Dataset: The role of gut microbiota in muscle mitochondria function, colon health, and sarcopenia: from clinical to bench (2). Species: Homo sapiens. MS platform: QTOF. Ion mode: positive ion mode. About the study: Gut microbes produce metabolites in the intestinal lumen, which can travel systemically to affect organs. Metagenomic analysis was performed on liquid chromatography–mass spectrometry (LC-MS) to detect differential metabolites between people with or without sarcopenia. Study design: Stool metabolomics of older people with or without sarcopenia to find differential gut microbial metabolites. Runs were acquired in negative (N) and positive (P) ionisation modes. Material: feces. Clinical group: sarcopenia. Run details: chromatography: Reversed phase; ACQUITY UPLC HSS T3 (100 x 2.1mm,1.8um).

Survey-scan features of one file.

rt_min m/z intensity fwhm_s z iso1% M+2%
1.56 227.100 3.9e2 4 - - -
1.57 82.998 1.2e3 97 - - -
1.57 179.117 6.1e2 8 - - -
1.57 307.064 5.9e2 5 - - -
1.57 231.135 4.4e2 3 - - -
1.57 456.185 1.2e3 4 - - -
1.57 315.104 6.8e2 12 - - -
1.57 157.974 6.3e2 56 - - -
1.57 279.169 4.7e2 6 - - -
1.57 329.062 3.8e2 7 - - -
1.57 199.055 3.7e2 4 - - -
1.57 242.111 3.4e2 3 - - -
1.58 277.085 5.1e2 3 - - -
1.58 384.175 4.3e2 5 - - -
1.58 215.139 4.1e2 22 - - -
1.58 255.143 3.8e2 9 - - -
1.58 225.075 3.6e2 6 - - -
1.58 200.092 3.6e2 5 - - -
1.58 296.114 3.2e2 9 - - -
1.59 102.969 8.2e2 98 - - -
1.59 347.133 8.2e2 5 - - -
1.59 181.071 7.9e2 5 - - -
1.59 285.083 7.4e2 7 - - -
1.59 185.081 5.9e2 6 - - -
1.59 158.082 5.4e2 12 - - -
1.59 98.962 4.6e2 27 - - -
1.59 398.201 3.5e2 8 - - -
1.60 264.090 9.8e2 4 - - -
1.60 188.070 9.0e2 6 - - -
1.60 403.101 7.7e2 5 - - -
1.60 188.127 4.2e2 3 - - -
1.60 336.162 3.3e2 5 - - -
1.60 380.135 2.7e2 7 - - -
1.61 130.087 1.2e3 6 - - -
1.61 281.149 7.8e2 7 - - -
1.61 238.082 7.0e2 7 - - -
1.61 131.930 6.2e2 49 - - -
1.61 329.254 4.9e2 5 - - -
1.61 138.092 4.9e2 4 - - -
1.61 247.165 4.5e2 4 - - -
